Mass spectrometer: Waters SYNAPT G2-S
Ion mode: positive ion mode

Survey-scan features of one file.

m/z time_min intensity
234.8620 22.02 2.6e2
281.0976 22.02 2.4e2
364.8599 22.02 1.5e2
151.9221 22.08 2.0e3
257.1476 22.08 4.2e2
289.8589 22.08 4.1e2
429.2405 22.08 3.8e2
245.8949 22.08 3.3e2
330.8485 22.08 3.0e2
264.8618 22.08 2.9e2
313.8756 22.08 2.9e2
252.8744 22.08 2.2e2
172.8641 22.08 1.9e2
223.9072 22.08 1.8e2
230.8871 22.16 4.8e2
258.8870 22.16 3.8e2
355.8046 22.16 3.5e2
439.7947 22.16 3.4e2
302.0740 22.16 3.0e2
408.8293 22.16 2.8e2
664.1746 22.16 2.7e2
251.8976 22.16 2.2e2
247.8827 22.16 2.1e2
314.8418 22.16 2.1e2
373.8075 22.16 2.0e2
429.7701 22.16 2.0e2
501.7610 22.16 1.9e2
325.8659 22.16 1.7e2
539.2757 22.16 1.5e2
318.8558 22.21 5.3e2
369.8270 22.21 3.8e2
270.9151 22.21 3.7e2
200.9256 22.21 2.2e2
319.8460 22.21 2.0e2
554.2518 22.21 1.7e2
385.7977 22.21 1.6e2
242.8838 22.21 1.5e2
350.8243 22.21 1.4e2
364.8207 22.21 1.2e2
302.0801 22.29 3.3e2
280.8629 22.29 3.1e2
552.7511 22.29 3.1e2
463.7794 22.29 2.4e2
422.8537 22.29 2.1e2
486.7560 22.29 2.0e2
418.7853 22.29 1.6e2
242.9218 22.29 1.3e2
469.7983 22.29 1.2e2
339.8365 22.35 5.7e2
386.8469 22.35 3.9e2
247.8926 22.35 3.4e2
252.9024 22.35 3.3e2
218.8653 22.35 3.3e2
251.9018 22.35 3.1e2
138.9645 22.35 3.0e2
363.8212 22.35 2.7e2
412.8003 22.35 2.6e2
375.8189 22.35 2.1e2
346.8536 22.35 1.3e2
411.7916 22.43 3.3e2
270.9764 22.43 3.0e2
389.8095 22.43 2.5e2
246.8875 22.43 2.3e2
387.8045 22.43 2.0e2
285.8826 22.49 9.0e2
552.7417 22.49 3.0e2
424.8975 22.49 3.0e2
312.8486 22.49 2.2e2
276.9060 22.49 2.1e2
352.8299 22.49 1.8e2
485.7915 22.49 1.7e2
475.8074 22.49 1.6e2
194.1172 22.54 1.1e3
309.8651 22.54 4.9e2
295.8375 22.54 4.3e2
217.8602 22.54 4.3e2
234.9041 22.54 4.0e2
340.8389 22.54 3.3e2
304.8924 22.54 3.0e2
492.7741 22.54 2.8e2
462.7775 22.54 2.7e2
246.8580 22.54 2.5e2
391.8137 22.54 2.4e2
281.1004 22.54 2.3e2
273.8891 22.54 2.0e2
130.0501 22.54 1.7e2
328.8763 22.62 7.5e2
296.9060 22.62 6.3e2
308.8682 22.62 5.2e2
386.8394 22.62 3.2e2
447.8086 22.62 3.0e2
470.7898 22.62 2.7e2
376.8550 22.62 2.6e2
302.8866 22.62 2.4e2
330.8690 22.62 2.4e2
315.8576 22.62 2.1e2
336.8646 22.62 2.1e2
449.7839 22.62 2.0e2
263.8685 22.62 1.7e2
342.8409 22.62 1.3e2
